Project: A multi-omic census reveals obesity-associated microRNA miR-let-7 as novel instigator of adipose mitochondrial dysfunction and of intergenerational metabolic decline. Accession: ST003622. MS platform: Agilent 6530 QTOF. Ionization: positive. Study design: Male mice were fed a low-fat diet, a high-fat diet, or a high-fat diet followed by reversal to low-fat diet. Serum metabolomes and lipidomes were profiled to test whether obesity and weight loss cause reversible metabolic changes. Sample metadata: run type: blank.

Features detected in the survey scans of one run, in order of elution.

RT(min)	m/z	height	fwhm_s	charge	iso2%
4.24	303.130	8.3e2	1	-	-
4.25	456.243	1.4e3	2	-	-
4.25	473.269	2.5e3	2	-	-
4.25	478.226	1.7e3	2	-	-
4.25	184.985	1.0e3	5	-	-
4.25	82.023	7.6e2	12	-	-
4.26	377.144	1.0e3	3	-	-
4.26	328.197	2.8e3	2	-	-
4.26	347.135	1.8e3	1	-	-
4.26	167.014	1.7e3	3	-	-
4.26	372.190	8.6e2	2	-	-
4.26	183.991	7.5e2	2	-	-
4.27	338.196	2.3e3	2	-	-
4.27	317.120	1.9e3	1	-	-
4.27	143.994	1.3e3	8	-	-
4.27	151.037	1.2e3	7	-	-
4.27	194.126	1.1e3	3	-	-
4.27	614.279	7.9e2	2	-	-
4.27	312.165	7.5e2	2	-	-
4.28	167.012	2.2e3	40	-	-
4.28	195.993	1.5e3	5	-	-
4.28	149.986	1.5e3	18	-	-
4.28	597.252	1.1e3	2	-	-
4.28	619.236	9.2e2	2	-	-
4.28	261.128	8.9e2	3	-	-
4.28	319.134	1.3e3	3	-	-
4.28	239.149	8.9e2	2	-	-
4.28	183.096	8.1e2	5	-	-
4.29	217.105	1.5e3	7	-	-
4.29	273.085	2.2e3	2	-	-
4.29	184.989	1.3e3	5	-	-
4.29	200.994	8.9e2	10	-	-
4.30	665.252	2.2e3	2	-	-
4.30	352.105	1.2e3	2	-	-
4.30	263.077	3.2e3	18	-	-
4.30	372.225	3.1e3	2	-	-
4.30	144.034	1.7e3	6	-	-
4.30	575.231	1.3e3	2	-	-
4.30	503.244	9.9e2	2	-	-
4.30	531.261	8.4e2	2	-	-
4.31	139.964	1.0e3	13	-	-
4.31	569.221	1.0e3	2	-	-
4.31	156.042	7.7e2	7	-	-
4.31	241.025	7.4e2	2	-	-
4.31	194.132	1.2e3	4	-	-
4.32	517.293	1.7e3	2	-	-
4.32	254.164	9.6e2	2	-	-
4.32	132.003	8.4e2	6	-	-
4.32	522.250	8.2e2	1	-	-
4.32	663.263	8.4e2	2	-	-
4.32	181.987	8.2e2	26	-	-
4.32	658.309	8.0e2	2	-	-
4.33	375.152	2.7e3	1	-	-
4.33	100.184	9.0e2	28	-	-
4.34	113.962	1.2e3	5	-	-
4.34	335.159	9.9e2	2	-	-
4.34	192.101	1.7e3	3	-	-
4.34	100.157	1.5e3	18	-	-
4.34	709.281	1.4e3	2	-	-
4.34	283.167	9.5e2	4	-	-
4.34	102.089	9.2e2	8	-	-
4.35	125.060	1.8e3	2	-	-
4.35	210.166	1.6e3	3	-	-
4.35	348.157	1.3e3	2	-	-
4.35	304.188	2.0e3	2	-	-
4.35	372.222	1.8e3	2	-	-
4.35	91.504	1.0e3	7	-	-
4.35	421.171	8.7e2	2	-	-
4.36	597.272	3.2e3	2	1	-
4.36	276.179	2.8e3	2	-	-
4.36	207.066	2.1e3	2	-	-
4.36	391.285	1.2e3	3	-	-
4.36	188.068	3.3e3	2	-	-
4.36	223.093	1.1e3	3	-	-
4.36	115.081	8.8e2	4	-	-
4.36	149.057	7.9e2	3	-	-
4.37	308.034	3.3e3	2	-	-
4.37	391.157	1.9e3	3	-	-
4.37	183.101	1.1e3	6	-	-
4.37	547.263	1.1e3	2	-	-
4.37	284.168	2.3e3	2	-	-
4.37	453.211	2.2e3	2	1	-
4.37	195.122	1.2e3	8	-	-
4.37	184.986	1.0e3	4	-	-
4.37	183.987	7.9e2	9	-	-
4.38	105.035	2.5e3	4	-	-
4.38	173.079	1.0e3	4	-	-
4.38	240.123	9.7e2	2	-	-
4.39	167.014	2.0e3	2	-	-
4.39	77.039	1.3e3	3	-	-
4.39	561.318	7.6e2	3	-	-
4.39	303.105	1.4e3	2	-	-
4.39	195.992	1.4e3	3	-	-
4.39	154.968	1.3e3	12	-	-
4.39	180.990	9.1e2	8	-	-
4.40	380.159	3.2e3	2	-	-
4.40	715.351	2.3e3	3	1	20
4.40	144.037	1.5e3	2	-	-
4.40	145.033	1.3e3	17	-	-
4.40	238.107	1.3e3	2	-	-
4.40	390.190	1.3e3	2	-	-
4.40	194.134	1.3e3	3	-	-
4.40	368.205	1.1e3	2	-	-
4.40	738.334	1.1e3	2	-	-
4.40	362.240	1.1e3	2	-	-
4.40	183.096	1.1e3	7	-	-
4.40	199.028	9.3e2	14	-	-
4.40	396.132	8.5e2	1	-	-
4.40	377.156	2.3e3	2	2	-
4.40	385.137	1.1e3	3	-	-
4.40	516.299	7.8e2	3	-	-
4.40	380.666	7.6e2	2	-	-
4.41	473.197	3.5e3	2	-	-
4.41	334.221	1.4e3	2	-	-
4.41	199.094	1.2e3	19	-	-
4.41	124.084	1.1e3	4	-	-
4.41	213.109	1.0e3	2	-	-
4.41	413.255	8.6e2	2	-	-
4.41	636.342	3.4e3	2	1	-
4.41	263.077	3.0e3	13	-	-
4.41	429.233	2.6e3	2	1	-
4.41	291.076	1.9e3	2	-	-
4.41	641.297	1.8e3	2	1	-
4.42	467.187	1.9e3	3	-	-
4.42	319.172	3.4e3	2	-	-
4.42	297.191	1.6e3	2	-	-
4.42	110.012	1.5e3	24	-	-
4.42	213.112	1.3e3	1	-	-
4.42	155.105	8.4e2	3	-	-
4.42	303.009	8.2e2	2	-	-
4.43	115.076	8.5e2	2	-	-
4.43	459.279	2.4e3	2	-	-
4.43	136.051	1.4e3	1	-	-
4.43	497.232	1.3e3	1	-	-
4.43	276.065	9.5e2	3	-	-
4.43	418.142	9.4e2	2	-	-
4.43	410.161	8.7e2	2	-	-
4.43	416.245	8.7e2	2	-	-
4.43	465.195	8.0e2	3	-	-
4.43	591.294	7.7e2	1	-	-
4.44	402.175	3.0e3	2	-	-
4.44	231.098	1.7e3	4	-	-
4.44	159.967	1.5e3	13	-	-
4.44	289.160	1.0e3	4	-	-
4.44	284.150	8.7e2	2	-	-
4.44	781.355	8.5e2	2	-	-
4.45	328.195	3.5e3	2	-	-
4.45	117.091	2.5e3	5	-	-
4.45	194.141	2.4e3	5	-	-
4.45	776.403	2.4e3	2	1	-
4.45	399.170	2.0e3	2	-	-
4.45	268.118	1.7e3	2	-	-
4.45	333.151	1.4e3	4	-	-
4.45	149.116	1.2e3	8	-	-
4.45	238.108	9.6e2	2	-	-
4.45	277.097	8.8e2	4	-	-
4.45	266.193	8.1e2	2	-	-
4.45	759.380	7.5e2	2	-	-
4.45	210.169	3.4e3	5	-	-
4.45	231.101	1.8e3	2	-	-
4.45	430.228	1.5e3	2	-	-
4.45	145.030	1.4e3	3	-	-
4.45	419.313	1.2e3	13	-	-
4.45	173.077	1.1e3	10	-	-
4.45	435.186	1.0e3	2	-	-
4.45	143.996	9.4e2	10	-	-
4.45	113.965	8.0e2	2	-	-
4.45	259.121	7.4e2	4	-	-
4.46	184.988	1.0e3	4	-	-
4.46	680.368	1.6e3	2	-	-
4.46	145.033	1.3e3	4	-	-
4.46	209.076	9.3e2	3	-	-
4.47	139.962	1.3e3	2	-	-
4.47	685.322	8.3e2	2	-	-
4.47	171.099	1.6e3	8	-	-
4.47	391.284	1.4e3	3	-	-
4.47	473.258	1.2e3	2	-	-
4.47	511.211	1.1e3	2	-	-
4.48	402.210	2.8e3	2	2	-
4.48	421.183	1.5e3	2	-	-
4.48	429.162	9.5e2	1	-	-
4.48	195.128	9.1e2	5	-	-
4.48	820.429	8.8e2	2	-	-
4.48	142.961	1.1e3	20	-	-
4.48	113.962	8.4e2	5	-	-
4.48	200.997	7.6e2	4	-	-
4.49	178.122	1.8e3	37	-	-
4.49	136.055	1.6e3	3	-	-
4.49	694.141	9.7e2	23	-	-
4.49	541.255	9.4e2	2	-	-
4.49	123.053	9.4e2	3	-	-
4.50	503.304	1.2e3	1	-	-
4.50	156.042	1.1e3	5	-	-
4.50	109.077	1.0e3	24	-	-
4.50	231.111	9.1e2	2	-	-
4.50	215.070	8.7e2	5	-	-
4.51	194.136	2.0e3	4	-	-
4.51	342.177	1.2e3	2	1	-
4.51	181.991	9.0e2	5	-	-
4.51	209.112	1.3e3	4	-	-
